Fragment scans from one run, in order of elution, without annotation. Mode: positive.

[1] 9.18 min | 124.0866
75.9462 | 184
124.0867 | 1000

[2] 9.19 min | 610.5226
111.1210 | 265
116.1217 | 312
133.0859 | 410
155.1776 | 184
177.1120 | 308
180.8739 | 235
206.8734 | 239
211.2424 | 222
226.9534 | 265
243.1721 | 256
282.2764 | 222
298.3442 | 235
298.8557 | 205
310.1259 | 209
313.2777 | 184
327.1939 | 252
339.2877 | 205
340.2857 | 184
355.3562 | 218
357.7210 | 205
371.2356 | 214
381.3325 | 273
425.3566 | 261
505.4066 | 205
550.6305 | 748
552.6421 | 244
567.4235 | 188
569.3051 | 239
577.5074 | 218
593.4969 | 603
594.5770 | 209
595.5015 | 252
595.8282 | 188
603.3588 | 192
608.9503 | 436
610.5261 | 1000

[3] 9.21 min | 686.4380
90.9744 | 157
95.0949 | 127
133.0881 | 297
134.0925 | 178
151.1478 | 173
177.1105 | 130
183.2157 | 124
186.9453 | 141
190.9025 | 322
206.8736 | 122
233.1105 | 127
249.9115 | 127
258.8941 | 151
278.1933 | 138
313.2780 | 103
349.9323 | 108
364.2027 | 130
367.2746 | 108
381.3354 | 105
385.3718 | 130
546.6583 | 119
550.6351 | 138
553.6432 | 130
599.6735 | 154
617.5112 | 111
617.6087 | 208
618.9186 | 151
619.1412 | 127
623.4622 | 122
658.3412 | 138
664.9992 | 159
665.4658 | 143
667.5400 | 284
680.4729 | 159
684.5654 | 727
686.4349 | 1000

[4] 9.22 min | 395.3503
102.0594 | 32
111.1211 | 146
168.0363 | 83
190.9018 | 102
196.9590 | 85
198.2165 | 48
212.2030 | 58
214.9806 | 30
226.9581 | 120
228.8775 | 85
229.0309 | 79
257.1315 | 35
283.3197 | 42
285.3243 | 90
308.9510 | 55
308.9755 | 42
339.7912 | 83
361.1550 | 90
395.3499 | 1000

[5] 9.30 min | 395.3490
90.9763 | 152
107.9627 | 360
162.9091 | 328
182.8957 | 248
190.9019 | 240
233.1287 | 376
263.0305 | 520
271.0217 | 488
330.8182 | 296
346.7859 | 320
349.1852 | 280
351.9919 | 408
354.1996 | 288
355.8102 | 320
378.3483 | 320
391.9089 | 232
395.3517 | 1000

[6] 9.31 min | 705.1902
160.9763 | 122
199.9163 | 116
211.0029 | 120
223.0669 | 116
225.0410 | 110
225.0619 | 195
226.0382 | 133
268.9901 | 102
269.9872 | 174
285.0205 | 102
291.2243 | 122
295.0910 | 141
299.0603 | 143
301.0596 | 137
343.0123 | 114
357.0610 | 141
359.0673 | 110
360.0301 | 104
361.0385 | 129
371.1023 | 131
372.1049 | 187
374.0974 | 143
402.7625 | 106
412.7621 | 120
430.0935 | 133
430.9226 | 106
499.7250 | 108
537.3926 | 106
550.6304 | 122
580.8329 | 106
587.1841 | 104
592.6160 | 102
702.3751 | 108
702.4120 | 145
702.7229 | 108
705.1868 | 1000

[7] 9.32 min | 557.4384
135.0889 | 28
177.1161 | 30
180.8716 | 23
206.2651 | 21
291.2245 | 28
300.3545 | 18
301.3642 | 20
302.3605 | 27
346.7823 | 15
352.7906 | 23
365.1633 | 18
388.0695 | 17
388.8453 | 15
400.3883 | 22
441.3307 | 22
443.4172 | 14
447.8825 | 18
468.4252 | 17
481.2281 | 16
514.4666 | 14
547.8585 | 21
551.0169 | 15
552.6383 | 42
553.5360 | 22
553.6410 | 50
554.4733 | 15
554.6393 | 336
555.3335 | 18
555.4456 | 64
555.6517 | 65
555.7552 | 16
555.8583 | 22
557.4378 | 1000

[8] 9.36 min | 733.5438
168.0388 | 116
190.9045 | 168
214.0080 | 213
216.9203 | 123
256.1536 | 155
261.0994 | 174
291.2140 | 165
297.3079 | 135
305.1608 | 135
318.8123 | 200
326.8777 | 113
350.8028 | 152
353.8066 | 187
369.3651 | 161
384.7241 | 119
395.7829 | 132
405.3277 | 139
439.3862 | 161
450.0134 | 106
459.2751 | 152
488.6763 | 119
494.8614 | 171
546.6456 | 210
564.7609 | 165
574.5922 | 116
591.5321 | 132
609.5276 | 142
654.8514 | 210
686.7567 | 194
729.5819 | 123
730.4631 | 142
730.6511 | 190
730.9789 | 113
731.1725 | 132
731.5704 | 419
733.5395 | 1000

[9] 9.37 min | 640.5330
89.0595 | 603
107.9667 | 389
115.1085 | 365
118.0988 | 381
127.1473 | 746
135.1511 | 397
173.1537 | 500
182.1944 | 476
200.9490 | 445
216.8616 | 659
216.9230 | 532
226.9474 | 302
296.9890 | 389
347.7931 | 397
360.8335 | 294
367.7314 | 333
374.2677 | 516
414.7875 | 500
435.2909 | 397
452.8557 | 460
469.3370 | 357
472.7153 | 389
476.7435 | 397
487.3121 | 373
496.3260 | 373
520.8159 | 325
547.4760 | 373
593.5787 | 333
593.8015 | 413
623.1537 | 405
623.5119 | 1000
624.4952 | 437
632.8984 | 302
638.4513 | 516
640.5323 | 730

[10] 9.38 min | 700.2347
161.0164 | 519
168.0387 | 556
196.8675 | 509
207.0307 | 444
216.9230 | 500
223.0603 | 463
225.0556 | 528
226.9495 | 435
268.0025 | 472
282.0426 | 491
285.0105 | 611
286.0128 | 491
299.0641 | 954
300.0563 | 472
315.9363 | 602
341.0305 | 491
343.2111 | 417
353.8138 | 426
355.0628 | 1000
356.0653 | 621
357.8338 | 407
359.0295 | 667
361.0148 | 426
371.0965 | 463
373.1063 | 546
383.2435 | 481
400.9925 | 602
415.7273 | 417
426.7394 | 454
445.1363 | 519
446.1189 | 657
495.9806 | 444
607.1589 | 463
607.7518 | 472
696.4910 | 519
697.0839 | 602

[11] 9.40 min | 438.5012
90.9744 | 48
125.0289 | 40
184.8824 | 72
212.2377 | 99
261.8356 | 101
289.8891 | 46
322.9432 | 116
327.8237 | 80
337.8005 | 99
353.0629 | 70
381.3315 | 21
395.3520 | 61
398.8817 | 122
420.8874 | 48
436.5157 | 120
436.8189 | 63
438.5028 | 1000

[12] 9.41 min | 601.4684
90.9745 | 67
126.0760 | 49
198.0152 | 35
226.9478 | 31
229.0070 | 54
264.8587 | 39
266.1511 | 55
269.8580 | 42
284.8041 | 39
285.8183 | 54
286.8308 | 25
288.8275 | 27
290.8209 | 40
296.1097 | 47
296.8594 | 38
307.7747 | 46
336.2498 | 33
362.9179 | 36
369.3655 | 35
371.2171 | 47
376.9075 | 44
478.7519 | 26
531.5101 | 60
541.1183 | 40
542.2473 | 33
570.3026 | 27
596.2661 | 23
597.4074 | 24
598.5109 | 70
599.3814 | 38
599.3885 | 35
599.4077 | 52
599.4451 | 35
599.5132 | 41
599.6057 | 77
601.4650 | 1000

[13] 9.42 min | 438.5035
80.9481 | 88
125.0313 | 107
190.9047 | 129
203.0515 | 107
245.9955 | 14
249.0952 | 29
269.9625 | 109
271.0415 | 117
279.0297 | 141
286.8241 | 79
302.7800 | 119
352.8317 | 64
372.7508 | 117
376.3018 | 79
392.8305 | 107
394.3490 | 126
395.3563 | 107
414.0314 | 126
420.3292 | 109
425.0253 | 29
438.5040 | 1000

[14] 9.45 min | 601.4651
80.9427 | 36
90.9745 | 53
184.8880 | 50
190.8992 | 68
198.8609 | 44
200.9550 | 69
226.9538 | 69
263.8341 | 68
264.8296 | 57
280.8025 | 42
291.9543 | 37
311.9215 | 55
335.1389 | 46
338.9784 | 44
342.7773 | 57
355.2444 | 63
366.2088 | 29
375.3807 | 62
399.1999 | 52
406.0890 | 68
430.9393 | 57
450.6594 | 37
454.7920 | 59
560.7012 | 50
561.4028 | 55
570.8345 | 35
571.3808 | 38
581.4946 | 35
587.4494 | 41
592.6890 | 32
598.4331 | 36
598.5206 | 38
598.9244 | 51
599.4354 | 50
599.5068 | 63
601.4655 | 1000

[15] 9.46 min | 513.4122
80.9463 | 34
161.0773 | 26
181.9533 | 26
191.9031 | 23
216.1979 | 22
219.2221 | 27
227.9042 | 20
233.0257 | 27
233.1501 | 24
256.8034 | 20
281.2124 | 19
284.9183 | 31
298.8803 | 19
318.7950 | 19
319.1571 | 31
337.2202 | 30
343.8639 | 20
347.0564 | 20
358.7677 | 24
375.8007 | 26
378.8127 | 30
379.7922 | 21
381.7979 | 19
385.1809 | 24
388.8532 | 22
389.2532 | 25
409.7910 | 26
414.8409 | 28
440.0704 | 21
446.8103 | 23
448.9771 | 22
453.7793 | 20
463.1052 | 20
465.3711 | 19
510.1335 | 21
513.4126 | 1000

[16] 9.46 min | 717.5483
194.1652 | 56
218.9249 | 88
225.0054 | 53
230.9122 | 40
251.1924 | 93
293.1717 | 51
299.2894 | 75
326.7703 | 75
354.9222 | 68
381.3513 | 82
382.3341 | 68
404.7120 | 58
415.2216 | 81
420.8878 | 67
442.8732 | 70
443.7773 | 47
463.7857 | 61
464.1283 | 71
465.3197 | 39
469.3939 | 53
476.0025 | 47
480.7549 | 54
547.6306 | 54
550.6400 | 70
645.5908 | 56
647.4763 | 44
648.5541 | 60
656.0127 | 57
698.4821 | 111
711.5410 | 49
714.5555 | 229
715.3961 | 60
715.5558 | 85
715.9120 | 42
715.9971 | 65
717.5515 | 1000

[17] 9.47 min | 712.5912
90.9745 | 194
96.0882 | 421
117.0922 | 287
133.0871 | 301
134.0880 | 185
177.1125 | 324
195.1193 | 190
232.0647 | 199
234.0191 | 227
234.1772 | 218
284.8143 | 338
285.2775 | 245
336.8516 | 343
353.8594 | 167
360.7662 | 194
374.7917 | 194
408.9343 | 227
415.2500 | 343
424.2347 | 231
432.3477 | 245
467.3589 | 157
477.6651 | 171
481.2084 | 218
502.7473 | 199
573.7545 | 199
573.9117 | 176
574.5930 | 213
610.0095 | 167
628.6008 | 190
643.5276 | 556
645.5099 | 231
646.4952 | 176
695.5680 | 185
709.5895 | 231
710.8253 | 296
712.5881 | 1000

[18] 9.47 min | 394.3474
82.9456 | 76
158.9701 | 107
226.9538 | 68
251.1616 | 115
267.0893 | 86
322.2509 | 96
322.3294 | 35
324.3706 | 41
337.1070 | 61
346.7823 | 111
363.8919 | 125
377.3361 | 86
392.2831 | 33
394.3458 | 1000

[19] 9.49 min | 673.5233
107.0661 | 25
113.1336 | 50
133.0839 | 46
168.0390 | 33
245.0268 | 31
301.2219 | 31
311.2969 | 33
327.8457 | 27
328.9986 | 29
341.2956 | 30
341.3250 | 46
341.3507 | 34
343.8897 | 39
353.2015 | 32
371.7651 | 45
390.3404 | 29
398.7710 | 27
415.3472 | 26
478.7433 | 25
504.7641 | 37
504.8847 | 27
507.1520 | 34
514.0249 | 37
552.3113 | 32
590.8175 | 27
635.6683 | 41
653.5652 | 32
654.5878 | 38
657.5717 | 30
668.8707 | 29
670.5734 | 31
671.1606 | 24
671.5264 | 27
671.5809 | 27
673.5229 | 1000

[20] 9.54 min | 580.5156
89.0602 | 399
97.0985 | 224
133.1001 | 273
134.0928 | 329
140.0720 | 224
183.2188 | 469
190.8995 | 105
210.0486 | 455
216.9237 | 476
216.9618 | 322
226.9511 | 413
244.8560 | 308
265.2150 | 399
284.8214 | 210
286.8413 | 371
298.3482 | 217
298.9116 | 217
346.7902 | 133
388.8615 | 301
390.2545 | 294
402.8151 | 399
442.8612 | 210
451.7283 | 420
458.2033 | 189
520.6361 | 371
537.4442 | 210
541.6788 | 259
563.4829 | 1000
563.5818 | 378
564.4741 | 545
564.5119 | 196
565.5090 | 427
577.6379 | 231
578.6462 | 531
578.9191 | 350
580.5092 | 748

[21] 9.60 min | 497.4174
84.0519 | 53
87.0453 | 111
125.9375 | 96
158.9628 | 103
161.2059 | 40
226.9535 | 68
241.0781 | 66
270.3184 | 87
271.2966 | 56
283.8118 | 63
284.8136 | 55
296.9961 | 48
298.8250 | 61
300.8250 | 71
302.8247 | 71
303.8253 | 48
312.8277 | 100
326.8778 | 66
369.8736 | 88
409.8510 | 55
427.8000 | 84
428.7915 | 71
437.0849 | 64
451.3556 | 77
453.8085 | 113
480.3797 | 68
490.3258 | 84
494.5222 | 68
494.5615 | 130
495.3899 | 96
495.5752 | 138
495.8394 | 63
497.4165 | 1000

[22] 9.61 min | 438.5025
158.9722 | 110
184.8851 | 59
185.8866 | 65
200.0062 | 59
218.0872 | 43
223.1185 | 121
232.0553 | 106
235.9143 | 115
242.2803 | 80
243.9014 | 65
264.8617 | 110
348.8694 | 80
371.1670 | 84
373.8259 | 102
396.3685 | 70
397.2596 | 82
432.0415 | 63
433.6877 | 70
433.8201 | 63
433.9568 | 20
438.5043 | 1000

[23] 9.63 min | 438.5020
188.0040 | 43
202.8559 | 52
208.8857 | 38
238.9899 | 48
270.3119 | 69
282.2065 | 27
282.3501 | 18
284.8274 | 39
301.0767 | 55
311.1387 | 56
323.7905 | 48
326.8131 | 53
372.1826 | 53
421.3565 | 59
435.7891 | 38
436.3163 | 30
438.5045 | 1000

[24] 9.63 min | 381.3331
161.0998 | 411
189.0058 | 259
241.1614 | 208
267.0793 | 239
269.2604 | 66
318.7591 | 162
338.8317 | 178
342.2213 | 228
370.3975 | 315
379.0948 | 137
381.3340 | 1000

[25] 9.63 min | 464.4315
82.9872 | 304
88.0199 | 31
90.9769 | 345
99.1185 | 345
103.0802 | 173
120.9864 | 262
158.9622 | 188
195.1274 | 230
197.2297 | 272
226.9566 | 345
252.8775 | 225
276.1677 | 293
297.3182 | 335
298.8662 | 278
300.8939 | 293
335.8777 | 225
352.8318 | 283
396.1706 | 215
428.6680 | 84
447.4020 | 1000
448.4143 | 188
464.4362 | 147

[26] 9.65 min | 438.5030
173.0154 | 123
184.8933 | 87
186.2202 | 101
190.2130 | 31
190.8964 | 92
213.9790 | 42
214.2525 | 116
216.9175 | 63
228.8685 | 70
234.8925 | 110
251.8039 | 11
281.8460 | 64
291.8455 | 81
353.8105 | 72
384.4397 | 77
389.8925 | 81
420.0763 | 64
438.5020 | 1000

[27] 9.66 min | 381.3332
190.9004 | 194
219.9555 | 128
243.9915 | 161
316.8349 | 134
320.8568 | 131
381.3306 | 1000

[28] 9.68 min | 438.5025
185.8895 | 80
200.2032 | 94
202.8220 | 65
203.0656 | 60
242.2712 | 41
289.1958 | 26
308.8394 | 39
334.1278 | 98
346.7897 | 68
352.7906 | 36
353.2164 | 81
361.7977 | 99
371.1596 | 28
422.3204 | 114
434.1186 | 49
438.5065 | 1000

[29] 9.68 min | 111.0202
109.0167 | 1000

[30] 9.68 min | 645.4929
113.1315 | 106
140.0766 | 106
146.9130 | 125
155.9986 | 98
175.1321 | 211
184.8853 | 168
261.1157 | 201
300.8666 | 146
306.8895 | 114
338.9454 | 125
381.3395 | 130
381.4327 | 95
389.2100 | 95
409.3699 | 119
410.3691 | 219
410.8379 | 152
415.2742 | 87
433.2989 | 163
463.3918 | 141
466.8303 | 84
477.4782 | 127
478.8519 | 176
506.8430 | 117
529.0060 | 95
547.8259 | 114
551.7787 | 81
577.8951 | 130
615.7823 | 100
635.7183 | 84
642.4627 | 119
642.6290 | 98
642.7449 | 106
643.5061 | 1000
643.5874 | 135
643.6827 | 111
645.4937 | 602

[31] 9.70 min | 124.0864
105.9580 | 82
124.0856 | 1000

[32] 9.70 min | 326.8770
90.9741 | 1000
91.9764 | 242
158.9615 | 721
160.9635 | 303
190.8989 | 309
192.8734 | 321
213.7550 | 36
215.8908 | 418
218.8657 | 176
228.8863 | 212
233.8957 | 321
233.9518 | 339
236.8892 | 291
240.8527 | 273
261.8878 | 540
264.8971 | 255
282.9114 | 273
284.8071 | 260
325.2514 | 218

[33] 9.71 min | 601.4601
90.9762 | 78
162.9064 | 73
197.9813 | 44
216.9231 | 62
222.9076 | 69
226.9495 | 84
239.1465 | 73
252.8868 | 117
253.1524 | 48
265.8492 | 53
267.0953 | 62
282.8244 | 52
284.8088 | 72
290.8374 | 73
308.8145 | 38
322.9930 | 55
352.7975 | 88
362.9362 | 66
396.8235 | 73
431.7850 | 50
432.8515 | 50
433.7453 | 44
438.0494 | 75
460.4473 | 78
463.2499 | 69
471.0010 | 73
513.3256 | 64
533.7621 | 50
579.9990 | 83
591.4448 | 78
598.4419 | 56
598.5294 | 47
599.4198 | 48
599.4868 | 170
599.5561 | 77
601.4655 | 1000

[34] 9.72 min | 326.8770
90.9775 | 1000
104.0065 | 495
118.9666 | 468
158.9640 | 945
160.8625 | 385
187.8730 | 385
214.1212 | 542
233.8938 | 440
242.8187 | 55
244.8800 | 275
251.9075 | 395
256.9557 | 147
261.9018 | 339
279.8931 | 560
284.9243 | 358
303.8283 | 321
325.2619 | 293

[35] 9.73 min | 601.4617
158.9595 | 134
162.0320 | 77
204.2283 | 49
206.8790 | 171
239.1524 | 177
240.8987 | 131
252.8708 | 120
273.0081 | 140
284.8116 | 151
296.8586 | 157
352.7898 | 51
360.9579 | 149
371.2775 | 63
388.8562 | 77
394.9009 | 223
397.9566 | 89
400.7136 | 123
402.7338 | 69
418.2277 | 120
430.9424 | 94
432.7932 | 89
433.0827 | 114
476.3223 | 109
524.4423 | 114
554.8732 | 117
595.3232 | 51
598.4460 | 94
598.5289 | 123
598.8889 | 89
599.4816 | 289
601.4633 | 1000

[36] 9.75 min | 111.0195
88.0049 | 1000
98.9602 | 782

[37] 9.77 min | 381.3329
100.9380 | 254
181.9373 | 220
212.8380 | 292
226.9690 | 321
256.9501 | 158
365.3232 | 115
381.3336 | 1000

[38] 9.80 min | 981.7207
158.9852 | 188
184.8910 | 150
194.9974 | 191
199.9195 | 160
228.9953 | 171
235.9423 | 215
275.9471 | 225
283.2697 | 140
309.2855 | 126
316.8426 | 171
318.9019 | 201
373.9498 | 143
374.8923 | 195
400.7271 | 154
420.8843 | 174
470.9291 | 150
509.3668 | 150
536.6127 | 126
550.6082 | 140
617.3581 | 130
643.4821 | 157
682.8152 | 133
701.3600 | 150
769.6570 | 126
821.5979 | 143
890.6345 | 123
898.3639 | 160
926.6962 | 154
947.9602 | 171
962.4866 | 136
977.7497 | 225
978.7604 | 355
979.0306 | 167
979.7313 | 133
979.7660 | 232
981.7182 | 1000

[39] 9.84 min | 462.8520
82.9982 | 500
83.0906 | 428
90.9783 | 421
107.9628 | 310
120.9833 | 349
138.9050 | 357
151.0945 | 1000
158.9628 | 428
178.1177 | 437
184.8881 | 413
195.1249 | 357
202.0980 | 310
226.9547 | 580
226.9839 | 373
229.2164 | 349
284.8177 | 294
389.2651 | 262
419.2826 | 286
447.4054 | 611
449.4154 | 310
461.3188 | 421

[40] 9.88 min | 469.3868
96.9222 | 31
128.9495 | 36
184.8909 | 29
203.9989 | 46
218.9251 | 35
262.7987 | 48
284.8112 | 16
287.7881 | 42
297.8606 | 39
317.9226 | 43
332.8249 | 42
335.8200 | 38
361.4389 | 41
366.1102 | 40
407.4164 | 63
453.7542 | 45
455.3903 | 38
466.2854 | 47
466.3712 | 37
466.5316 | 40
466.8823 | 27
467.3119 | 34
467.4039 | 648
469.3882 | 1000

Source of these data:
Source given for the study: Homo sapiens
MS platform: maXis
This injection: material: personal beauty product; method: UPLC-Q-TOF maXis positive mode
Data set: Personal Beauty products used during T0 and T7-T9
